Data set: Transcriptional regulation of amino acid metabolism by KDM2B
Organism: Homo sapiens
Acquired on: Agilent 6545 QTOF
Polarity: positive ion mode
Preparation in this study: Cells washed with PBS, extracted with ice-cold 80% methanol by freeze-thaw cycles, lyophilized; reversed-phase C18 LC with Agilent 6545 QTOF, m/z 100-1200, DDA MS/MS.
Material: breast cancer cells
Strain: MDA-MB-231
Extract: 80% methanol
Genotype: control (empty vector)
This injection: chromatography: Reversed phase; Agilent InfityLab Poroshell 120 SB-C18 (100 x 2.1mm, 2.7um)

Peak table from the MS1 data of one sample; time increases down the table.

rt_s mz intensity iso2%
455 993.9050 1.7e5 -
458 260.1853 7.5e5 -
458 581.8212 5.2e5 -
458 581.5715 4.3e5 -
458 985.5033 2.0e5 -
458 821.5863 1.6e5 -
458 681.6402 4.6e5 -
458 775.0903 3.4e5 -
459 953.6946 1.4e6 -
459 681.3533 1.4e6 -
459 596.0601 1.3e6 -
459 596.1845 1.2e6 -
459 952.6903 1.1e6 -
459 596.3122 1.1e6 -
459 595.9359 1.0e6 -
459 794.0766 9.0e5 -
459 681.4968 8.4e5 -
459 1191.1138 7.0e5 -
459 680.7802 6.5e5 -
459 1190.8613 5.3e5 -
459 595.8094 4.2e5 -
459 596.5607 3.0e5 -
459 652.0271 2.7e5 -
459 1190.6150 2.4e5 -
459 797.0774 2.2e5 -
459 956.0881 1.9e5 -
459 796.9115 1.8e5 -
460 1191.6124 4.3e5 -
460 782.8638 4.2e5 -
460 353.1156 3.6e5 -
460 320.1699 2.8e5 -
460 956.4921 2.6e5 -
460 956.6914 2.4e5 -
460 956.2910 2.4e5 -
460 336.1908 2.5e5 -
461 204.1225 3.5e5 -
462 372.2219 1.6e5 -
463 483.2270 1.2e6 -
463 288.1797 5.2e5 -
463 980.4966 3.2e5 -
463 316.2111 2.6e5 -
463 817.0816 2.4e5 -
463 937.2823 2.2e5 -
463 700.6452 2.2e5 -
463 292.1747 2.1e5 -
463 980.8977 2.0e5 -
463 613.0639 1.8e5 -
463 323.6865 1.8e5 -
463 669.9196 1.6e5 -
463 905.4761 1.6e6 -
463 566.4251 1.3e6 -
463 1130.3407 9.0e5 -
463 503.1551 8.9e5 -
463 503.0442 7.4e5 -
463 566.5508 5.6e5 -
463 980.7004 3.4e5 -
463 592.3165 3.0e5 -
463 613.3155 2.8e5 -
463 613.1901 2.7e5 -
463 980.2975 2.6e5 -
463 649.0553 2.6e5 -
463 700.7863 2.5e5 -
463 817.2494 2.4e5 -
463 166.0859 2.2e5 -
463 700.9314 2.0e5 -
463 907.8725 2.0e5 -
463 586.3060 1.9e5 -
463 669.7759 1.8e5 -
463 586.4306 1.7e5 -
463 700.5003 1.6e5 -
463 560.2961 1.6e5 -
463 619.8413 1.6e5 -
464 647.1975 1.0e6 -
464 503.2660 8.0e5 -
464 527.4975 3.4e5 -
464 503.4886 3.0e5 -
464 567.9236 2.9e5 -
464 586.1806 2.4e5 -
464 908.2740 2.1e5 -
464 586.0546 1.9e5 -
464 613.4388 1.6e5 -
465 593.4346 1.4e6 -
465 678.0671 1.4e6 -
465 394.1965 1.2e6 -
465 527.1638 9.0e5 -
465 527.2758 8.9e5 -
465 527.0521 8.4e5 -
465 593.5589 6.4e5 -
465 527.6090 2.7e5 -
465 817.4184 2.6e5 -
465 958.8698 1.9e5 -
465 1184.3582 9.2e5 -
465 211.0960 8.4e5 -
465 341.1154 4.9e5 -
465 905.8769 4.1e5 -
465 109.1013 3.2e5 -
465 526.9398 3.1e5 -
465 610.0632 2.4e5 -
465 256.1535 2.3e5 -
465 568.0488 2.2e5 -
465 756.8949 2.1e5 -
465 958.6719 2.1e5 -
465 155.1063 2.1e5 -
465 648.7698 1.8e5 -
465 609.8126 1.8e5 -
465 939.2859 1.6e5 -
466 567.8000 3.2e5 -
466 648.9113 2.0e5 -
466 139.0752 2.0e5 -
466 908.0728 1.9e5 -
466 959.0723 1.6e5 -
466 330.1905 1.6e5 -
467 333.6837 2.5e5 -
467 793.2429 1.7e5 -
467 959.2714 1.6e5 -
468 584.9326 1.4e6 -
468 876.8942 6.2e5 -
468 951.6892 4.1e5 -
468 679.9238 3.5e5 -
468 513.7817 2.3e5 -
468 665.8234 2.2e5 -
468 648.6283 2.0e5 -
468 907.6731 1.6e5 -
468 679.2097 1.6e5 -
469 951.0904 7.8e5 -
469 594.6850 6.1e5 -
469 950.8890 5.9e5 -
469 594.8107 5.8e5 -
469 594.5598 5.8e5 -
469 679.7811 5.8e5 -
469 951.2922 5.8e5 -
469 679.4945 5.3e5 -
469 375.2227 5.2e5 -
469 951.4910 4.3e5 -
469 366.2022 3.8e5 -
469 679.3517 3.8e5 -
469 950.4926 3.2e5 -
469 357.0876 2.1e5 -
469 600.3700 2.0e5 -
469 594.4339 2.0e5 -
469 792.2444 1.9e5 -
469 680.2092 1.7e5 -
470 524.2531 1.2e6 -
470 679.6399 6.1e5 -
470 792.5789 6.0e5 -
470 950.6912 5.0e5 -
470 594.9345 4.6e5 -
470 792.4098 4.2e5 -
470 1188.3627 2.4e5 -
470 817.3915 1.8e5 -
470 528.8316 1.8e5 -
471 376.2330 4.1e5 -
471 492.7718 2.5e5 -
472 465.5295 6.0e5 -
472 465.2772 5.6e5 -
472 277.1179 5.4e5 -
472 514.2554 2.3e5 -
473 446.2600 3.3e5 -
473 726.8951 2.2e5 -
474 415.2527 8.1e5 -
474 460.3105 5.2e5 -
474 412.2095 3.6e5 -
474 373.2434 2.9e5 -
474 476.2868 2.8e5 -
475 611.8010 2.4e5 -
475 493.1955 1.7e5 -
475 274.1641 1.3e6 -
475 206.0807 4.5e5 -
475 286.1642 3.2e5 -
475 964.9222 1.9e5 -
476 314.1954 2.8e5 -
476 252.5749 2.2e5 -
476 330.2378 2.0e5 -
477 302.1954 9.9e5 -
477 120.0808 5.6e5 -
477 527.4955 5.4e5 -
477 659.1187 5.2e5 -
477 658.6176 3.8e5 -
477 439.5805 3.5e5 -
477 439.4140 2.0e5 -
477 344.2063 1.7e5 -
477 527.8979 1.6e5 -
478 527.2950 6.8e5 -
478 658.8679 6.1e5 -
478 527.0956 4.2e5 -
478 217.1069 3.8e5 -
478 527.6965 2.3e5 -
478 877.8187 2.0e5 -
478 316.1750 2.0e5 -
478 167.1064 1.9e5 -
479 667.0923 9.5e5 -
479 666.8431 5.6e5 -
479 888.7864 5.1e5 -
479 667.5950 3.6e5 -
479 803.3909 2.4e5 -
479 303.1994 1.9e5 -
480 186.1124 3.1e5 -
480 113.0597 3.0e5 -
480 231.1698 2.5e5 -
480 457.2528 4.7e5 -
